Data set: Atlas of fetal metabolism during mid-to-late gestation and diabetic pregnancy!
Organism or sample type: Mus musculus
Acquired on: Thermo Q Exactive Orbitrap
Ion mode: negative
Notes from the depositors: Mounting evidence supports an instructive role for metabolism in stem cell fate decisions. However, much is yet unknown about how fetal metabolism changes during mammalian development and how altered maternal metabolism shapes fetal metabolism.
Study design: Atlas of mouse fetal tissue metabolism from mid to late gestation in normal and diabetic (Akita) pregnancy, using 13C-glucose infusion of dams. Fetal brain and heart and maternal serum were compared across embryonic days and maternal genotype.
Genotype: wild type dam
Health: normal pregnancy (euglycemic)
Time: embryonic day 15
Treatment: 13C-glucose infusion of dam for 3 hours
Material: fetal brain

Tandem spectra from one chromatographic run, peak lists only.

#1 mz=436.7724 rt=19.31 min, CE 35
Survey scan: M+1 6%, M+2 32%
{72.9684, 4}, {236.8602, 100}, {254.8715, 4}

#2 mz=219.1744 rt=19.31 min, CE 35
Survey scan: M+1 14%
{60.9917, 2}, {156.9119, 1}, {219.1746, 100}

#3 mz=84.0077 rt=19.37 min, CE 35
{61.0391, 100}, {73.2929, 91}

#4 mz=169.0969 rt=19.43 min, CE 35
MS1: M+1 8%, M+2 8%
{72.0001, 7}, {125.0960, 15}, {169.0966, 100}

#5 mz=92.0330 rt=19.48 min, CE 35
{52.3150, 7}, {52.8825, 8}, {63.1223, 7}, {65.0129, 9}, {70.6645, 9}, {70.6870, 8}, {75.9888, 9}, {92.0330, 100}

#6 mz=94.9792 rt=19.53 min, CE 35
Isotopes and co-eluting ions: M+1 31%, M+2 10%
{76.9686, 100}, {94.9792, 68}

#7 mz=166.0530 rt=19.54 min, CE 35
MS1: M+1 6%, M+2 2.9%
{68.9943, 18}, {79.9559, 35}, {80.9637, 3}, {122.0311, 1}, {122.9658, 1}, {166.0530, 100}

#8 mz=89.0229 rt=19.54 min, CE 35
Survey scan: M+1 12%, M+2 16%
{59.0123, 3}, {73.0100, 3}, {89.0230, 100}

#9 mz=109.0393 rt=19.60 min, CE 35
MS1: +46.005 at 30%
{52.2355, 79}, {62.4600, 100}, {62.6138, 93}, {89.6127, 93}

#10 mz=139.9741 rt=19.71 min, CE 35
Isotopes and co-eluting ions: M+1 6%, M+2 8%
{60.9917, 61}, {72.9684, 17}, {74.9923, 14}, {78.9574, 39}, {95.9842, 100}

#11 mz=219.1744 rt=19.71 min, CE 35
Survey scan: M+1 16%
{60.9916, 1}, {219.1746, 100}

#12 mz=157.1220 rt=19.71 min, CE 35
{56.9943, 6}, {60.9917, 3}, {74.9924, 49}, {75.9931, 9}, {90.9698, 13}, {95.0691, 3}, {108.0434, 3}, {113.0595, 5}, {157.1221, 100}

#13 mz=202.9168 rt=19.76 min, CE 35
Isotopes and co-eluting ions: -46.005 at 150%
{56.9944, 100}, {59.9839, 26}, {72.9682, 13}, {92.9784, 8}, {95.9422, 8}, {99.0413, 15}, {112.9592, 7}, {114.9636, 21}, {120.9709, 14}, {178.0718, 9}

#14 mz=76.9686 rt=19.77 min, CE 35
{59.4520, 1}, {59.9838, 3}, {72.2342, 1}, {74.8423, 1}, {76.9686, 100}

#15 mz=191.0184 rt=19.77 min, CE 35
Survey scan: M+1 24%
{54.9573, 19}, {57.9165, 20}, {78.9575, 100}, {85.0279, 22}, {87.0074, 93}, {99.0823, 23}, {103.0573, 22}, {111.0074, 66}, {185.1958, 24}

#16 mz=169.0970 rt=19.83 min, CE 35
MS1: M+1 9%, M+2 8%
{71.0124, 7}, {90.9724, 5}, {125.0962, 6}, {139.9484, 4}, {142.1228, 7}, {169.0969, 100}

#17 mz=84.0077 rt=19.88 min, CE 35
{50.4135, 81}, {50.7989, 87}, {52.5379, 91}, {52.9477, 76}, {61.1313, 100}, {61.9311, 98}, {64.1426, 97}

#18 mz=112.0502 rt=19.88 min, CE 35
{68.9943, 36}, {89.5823, 4}, {91.2417, 9}, {93.6130, 4}, {94.3756, 4}, {112.0502, 100}

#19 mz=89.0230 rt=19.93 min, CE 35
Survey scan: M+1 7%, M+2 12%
{59.0125, 19}, {66.3027, 7}, {74.9893, 100}, {75.9611, 11}

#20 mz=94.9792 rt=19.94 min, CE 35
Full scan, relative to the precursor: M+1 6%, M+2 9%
{76.9686, 100}, {94.9792, 62}

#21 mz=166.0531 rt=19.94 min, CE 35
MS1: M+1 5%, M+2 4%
{68.9943, 13}, {79.9558, 36}, {80.9637, 3}, {122.9658, 3}, {140.9763, 1}, {166.0530, 100}

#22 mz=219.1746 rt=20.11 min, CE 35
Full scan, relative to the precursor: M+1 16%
{94.9916, 1}, {219.1746, 100}

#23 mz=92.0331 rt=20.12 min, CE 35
{65.0129, 11}, {73.0101, 6}, {75.9885, 7}, {92.0330, 100}

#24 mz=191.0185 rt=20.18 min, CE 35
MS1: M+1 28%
{78.9580, 24}, {85.0279, 47}, {87.0075, 96}, {87.8797, 20}, {111.0071, 100}, {164.9386, 34}, {168.9595, 24}

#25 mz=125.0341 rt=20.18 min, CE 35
{53.9376, 47}, {73.3725, 47}, {74.2428, 54}, {74.8514, 52}, {91.2430, 100}, {103.1548, 56}, {125.0343, 86}

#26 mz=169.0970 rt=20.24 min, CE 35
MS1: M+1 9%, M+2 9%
{55.0646, 5}, {60.0046, 6}, {71.0123, 11}, {162.9628, 6}, {164.1908, 7}, {169.0970, 100}

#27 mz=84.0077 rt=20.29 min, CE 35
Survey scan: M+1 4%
{55.1618, 88}, {59.4341, 84}, {65.4135, 94}, {72.0545, 100}

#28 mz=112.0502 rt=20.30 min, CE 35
{51.7554, 4}, {54.2190, 4}, {68.9943, 37}, {70.6681, 4}, {71.6783, 4}, {82.5509, 4}, {88.8070, 4}, {112.0502, 100}

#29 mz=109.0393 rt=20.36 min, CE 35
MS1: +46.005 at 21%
{59.9596, 70}, {66.0330, 72}, {92.1266, 100}, {96.6313, 90}, {106.7482, 76}

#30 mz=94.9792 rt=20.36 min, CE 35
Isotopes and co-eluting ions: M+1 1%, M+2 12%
{76.9686, 100}, {94.9791, 63}

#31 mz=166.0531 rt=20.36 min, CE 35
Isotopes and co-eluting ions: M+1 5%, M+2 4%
{56.9943, 1}, {60.9917, 2}, {68.9943, 11}, {79.9559, 35}, {80.9637, 4}, {122.9661, 7}, {140.9767, 4}, {166.0531, 100}

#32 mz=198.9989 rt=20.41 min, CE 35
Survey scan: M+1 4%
{58.9925, 23}, {68.9943, 30}, {78.9575, 4}, {128.9954, 100}, {129.0340, 2}, {146.9862, 14}, {154.9585, 11}

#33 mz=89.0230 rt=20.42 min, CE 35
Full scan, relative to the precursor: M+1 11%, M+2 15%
{57.0066, 2}, {59.0124, 3}, {62.0487, 2}, {70.0622, 2}, {71.0124, 3}, {73.0100, 4}, {89.0230, 100}

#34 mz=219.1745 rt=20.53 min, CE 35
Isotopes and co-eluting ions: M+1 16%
{219.0868, 1}, {219.1401, 1}, {219.1745, 100}, {219.2185, 1}, {219.2509, 1}

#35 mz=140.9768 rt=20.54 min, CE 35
{56.9944, 6}, {74.9923, 100}, {75.9930, 7}, {85.0283, 2}, {99.0544, 2}

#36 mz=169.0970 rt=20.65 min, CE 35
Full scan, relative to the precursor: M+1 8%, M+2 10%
{71.0124, 8}, {125.0957, 15}, {150.9367, 10}, {169.0970, 100}

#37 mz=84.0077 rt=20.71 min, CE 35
{60.5298, 87}, {73.7945, 92}, {75.8656, 88}, {78.8046, 100}

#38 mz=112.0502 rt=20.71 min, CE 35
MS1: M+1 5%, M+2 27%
{59.9069, 4}, {60.5500, 4}, {68.9942, 37}, {83.1764, 4}, {93.6656, 5}, {112.0502, 100}

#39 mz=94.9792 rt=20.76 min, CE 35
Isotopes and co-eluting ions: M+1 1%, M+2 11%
{76.9685, 100}, {94.9792, 63}

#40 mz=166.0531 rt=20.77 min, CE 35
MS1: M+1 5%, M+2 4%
{60.9916, 2}, {68.9943, 10}, {79.9559, 37}, {80.9637, 3}, {122.9660, 6}, {140.9767, 3}, {166.0530, 100}
